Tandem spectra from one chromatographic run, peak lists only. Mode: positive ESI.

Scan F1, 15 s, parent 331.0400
56.9652; 468 | 72.9600; 46 | 80.9480; 581 | 82.9449; 512 | 96.9217; 999 | 98.9188; 255
125.1073; 65 | 130.0177; 50 | 140.0677; 70 | 142.0171; 59 | 143.0321; 45 | 144.0334; 69
156.0325; 61 | 164.0217; 46 | 169.0644; 50 | 184.0926; 42 | 191.0409; 88 | 199.0753; 314
200.0240; 66 | 201.0536; 62 | 211.1054; 272 | 211.9968; 401 | 214.0565; 42 | 214.8934; 68
217.0853; 151 | 225.0540; 600 | 243.0650; 761 | 261.0748; 149 | 269.0436; 339 | 287.0544; 861
295.1251; 55 | 305.0657; 244

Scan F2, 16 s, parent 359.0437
62.9821; 92 | 96.9218; 40 | 132.0031; 90 | 134.0187; 47 | 138.0525; 40 | 146.0188; 40
160.0344; 36 | 191.0401; 36 | 199.9904; 186 | 204.0243; 135 | 226.0062; 36 | 255.0325; 87
257.0486; 74 | 269.0480; 515 | 287.0585; 168 | 301.0378; 140 | 315.0532; 44 | 359.0436; 999

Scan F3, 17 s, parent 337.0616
62.9821; 33 | 72.0810; 18 | 80.9479; 50 | 82.9447; 13 | 125.0207; 15 | 132.0031; 176
134.0185; 17 | 138.0523; 71 | 140.0680; 134 | 146.0188; 59 | 160.0348; 33 | 162.0498; 19
164.0293; 42 | 175.0452; 87 | 176.0408; 22 | 178.0086; 53 | 182.0422; 15 | 184.0944; 30
203.0764; 135 | 204.0242; 291 | 217.0561; 61 | 221.0529; 17 | 221.0869; 63 | 233.0508; 66
235.0665; 19 | 247.0664; 71 | 261.0450; 37 | 265.0640; 19 | 279.0558; 160 | 293.0712; 13
337.0613; 999

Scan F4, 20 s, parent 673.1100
199.9906; 73 | 204.0240; 85 | 279.0558; 56 | 315.0794; 667 | 337.0615; 999 | 338.0646; 58
381.0250; 348

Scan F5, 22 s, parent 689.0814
315.0793; 999 | 353.0338; 134 | 396.9917; 104

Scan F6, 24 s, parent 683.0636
213.9793; 50 | 234.2298; 51 | 315.0791; 999 | 316.0835; 117 | 377.1401; 50 | 390.9837; 94
408.9846; 105 | 597.8015; 60

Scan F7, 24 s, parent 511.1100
199.0757; 57 | 225.0542; 211 | 243.0637; 238 | 269.0438; 60 | 287.0551; 413 | 305.0648; 172
331.0449; 999

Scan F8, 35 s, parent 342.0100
53.8921; 44 | 57.9865; 41 | 87.0637; 56 | 99.0916; 119 | 178.0865; 94 | 246.0134; 48
298.0247; 104 | 342.0148; 999

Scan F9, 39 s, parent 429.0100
52.0730; 42 | 56.9652; 91 | 136.0613; 478 | 225.0539; 199 | 243.0658; 294 | 269.0445; 116
287.0543; 501 | 305.0646; 315 | 331.0443; 999

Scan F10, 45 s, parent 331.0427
56.9652; 317 | 125.1076; 48 | 130.0173; 58 | 142.0170; 45 | 164.0227; 69 | 182.0334; 63
199.0755; 229 | 217.0864; 118 | 225.0543; 585 | 231.0650; 61 | 243.0650; 686 | 261.0750; 116
269.0443; 341 | 287.0546; 999 | 305.0655; 349 | 331.0474; 537

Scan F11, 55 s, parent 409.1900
146.0599; 160 | 170.0616; 45 | 188.0706; 999 | 189.0722; 42 | 205.0982; 271

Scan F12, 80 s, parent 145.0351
84.9597; 172 | 97.0075; 109 | 102.9701; 56 | 118.0651; 327 | 122.0192; 999

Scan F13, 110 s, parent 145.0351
84.9598; 159 | 97.0076; 100 | 122.0191; 999

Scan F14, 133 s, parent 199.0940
74.0966; 999 | 100.0756; 330 | 107.0968; 49 | 161.8864; 63 | 199.0941; 441

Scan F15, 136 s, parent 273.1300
58.0655; 295 | 209.9054; 35 | 232.9272; 43 | 261.8198; 35 | 273.1309; 999

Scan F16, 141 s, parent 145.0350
84.9597; 127 | 97.0076; 103 | 122.0191; 999

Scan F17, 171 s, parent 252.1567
67.0539; 57 | 86.0967; 100 | 120.8502; 56 | 252.1570; 999

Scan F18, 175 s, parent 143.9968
78.9972; 50 | 84.9598; 999 | 97.0076; 225 | 102.9703; 239 | 120.0236; 589 | 120.9809; 115
121.9661; 50 | 122.0192; 884

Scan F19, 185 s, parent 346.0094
70.0654; 194 | 71.9295; 74 | 72.9373; 72 | 90.9477; 77 | 99.0917; 47 | 99.9479; 50
112.0994; 999 | 114.9351; 48 | 116.9506; 56 | 132.9459; 58 | 174.0081; 50 | 217.0287; 40
229.9999; 47 | 243.0064; 145 | 302.0176; 399

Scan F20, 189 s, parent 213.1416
66.0015; 47 | 88.0758; 230 | 90.9033; 57 | 101.9532; 53 | 129.0479; 237 | 131.9295; 374
141.0004; 78 | 145.0426; 451 | 149.9402; 999 | 195.1318; 93 | 197.1094; 76 | 213.1416; 879

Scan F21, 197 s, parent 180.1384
56.9652; 999 | 97.9912; 433 | 116.0018; 497 | 116.9719; 407 | 134.0123; 390 | 139.9876; 44
155.9745; 42 | 180.1382; 525

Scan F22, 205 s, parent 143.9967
56.9652; 45 | 84.9597; 879 | 97.0076; 315 | 102.9703; 192 | 120.0235; 588 | 120.9807; 126
121.9661; 71 | 122.0192; 999

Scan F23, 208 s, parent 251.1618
89.0595; 34 | 188.1006; 32 | 229.0739; 116 | 232.9290; 55 | 234.9805; 34 | 251.1611; 999

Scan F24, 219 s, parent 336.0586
63.0745; 186 | 70.9963; 191 | 80.1093; 200 | 135.1464; 215 | 242.2950; 245 | 318.2101; 294
336.0624; 999

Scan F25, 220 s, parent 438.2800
58.0126; 57 | 59.9825; 53 | 101.8898; 66 | 141.9101; 58 | 274.2160; 136 | 288.2531; 73
292.2316; 81 | 335.1165; 80 | 415.0748; 149 | 438.2858; 999

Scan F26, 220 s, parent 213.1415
88.0758; 252 | 90.9035; 63 | 129.0478; 101 | 131.9300; 342 | 141.0003; 65 | 145.0425; 238
149.9405; 999 | 158.0277; 46 | 167.9511; 51 | 173.0018; 77 | 195.1312; 95 | 213.1418; 470

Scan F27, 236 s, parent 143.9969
56.9652; 52 | 60.9581; 59 | 79.0180; 319 | 84.9598; 775 | 88.0232; 218 | 97.0076; 208
102.9703; 184 | 120.0236; 460 | 120.9809; 79 | 121.9664; 108 | 122.0193; 999

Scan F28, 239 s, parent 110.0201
67.0547; 165 | 87.0041; 999 | 96.0095; 190

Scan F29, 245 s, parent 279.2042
80.9479; 116 | 109.0643; 63 | 279.2042; 999

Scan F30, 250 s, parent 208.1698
84.9598; 999 | 102.9702; 188 | 120.9809; 126 | 125.9864; 93 | 143.9968; 288 | 149.0603; 103
208.1696; 620

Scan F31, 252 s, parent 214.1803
90.9033; 117 | 95.0854; 125 | 131.9299; 402 | 149.9404; 999 | 173.0009; 42

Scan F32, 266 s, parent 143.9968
56.9652; 57 | 60.9580; 74 | 79.0180; 389 | 84.9597; 706 | 88.0231; 310 | 97.0075; 186
102.9703; 169 | 120.0236; 406 | 120.9805; 74 | 121.9659; 196 | 122.0191; 999

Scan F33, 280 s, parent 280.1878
81.0698; 67 | 84.9599; 110 | 177.0868; 75 | 280.1885; 999

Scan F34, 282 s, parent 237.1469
135.0805; 200 | 137.0958; 46 | 178.1226; 999 | 181.0859; 270 | 195.1379; 144 | 237.1471; 628

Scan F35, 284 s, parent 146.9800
64.9275; 192 | 105.0698; 41 | 105.9538; 89 | 119.0854; 83 | 122.0189; 43 | 123.9643; 999
124.0149; 269

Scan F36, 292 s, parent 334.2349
105.0699; 373 | 109.9960; 39 | 235.2436; 40 | 334.2351; 999

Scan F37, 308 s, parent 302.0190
58.0656; 44 | 70.0654; 177 | 71.9297; 108 | 72.9375; 110 | 84.9598; 46 | 90.9480; 96
97.0759; 48 | 99.0918; 47 | 111.0914; 42 | 112.0994; 999 | 116.9505; 122 | 117.9583; 48
132.9457; 41 | 159.9696; 42 | 229.9982; 56 | 243.0066; 46 | 256.8828; 48 | 302.0188; 94

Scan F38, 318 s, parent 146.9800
64.9275; 200 | 105.9536; 71 | 119.0854; 72 | 123.9643; 999 | 124.0144; 193

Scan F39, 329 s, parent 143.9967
60.9580; 63 | 62.9295; 182 | 70.0129; 65 | 79.0180; 320 | 84.9597; 599 | 88.0231; 195
97.0077; 170 | 102.9704; 141 | 103.9553; 93 | 120.0236; 245 | 120.9647; 104 | 120.9808; 62
121.9660; 999 | 122.0191; 846

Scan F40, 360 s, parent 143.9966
56.9652; 70 | 60.9581; 81 | 62.9294; 126 | 79.0181; 222 | 84.9598; 422 | 88.0232; 247
97.0077; 111 | 102.9703; 106 | 103.9556; 98 | 120.0235; 147 | 120.9647; 118 | 121.9661; 999
122.0191; 558

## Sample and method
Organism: Rattus norvegicus
MS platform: Q Exactive
Preparation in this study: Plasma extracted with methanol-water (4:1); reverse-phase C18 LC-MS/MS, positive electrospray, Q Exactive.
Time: day 60
Latitude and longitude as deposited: 40.10 N, 102.50 W
Extract: methanol-water (4:1)
Treatment: control diet
Light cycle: circadian disruption
Material: blood plasma
Method: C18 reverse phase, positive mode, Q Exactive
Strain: Sprague-Dawley
Dataset: ONR Primary - Rat - plasma
Keywords: GNPS, ONR, sleep, metabolomics
MassIVE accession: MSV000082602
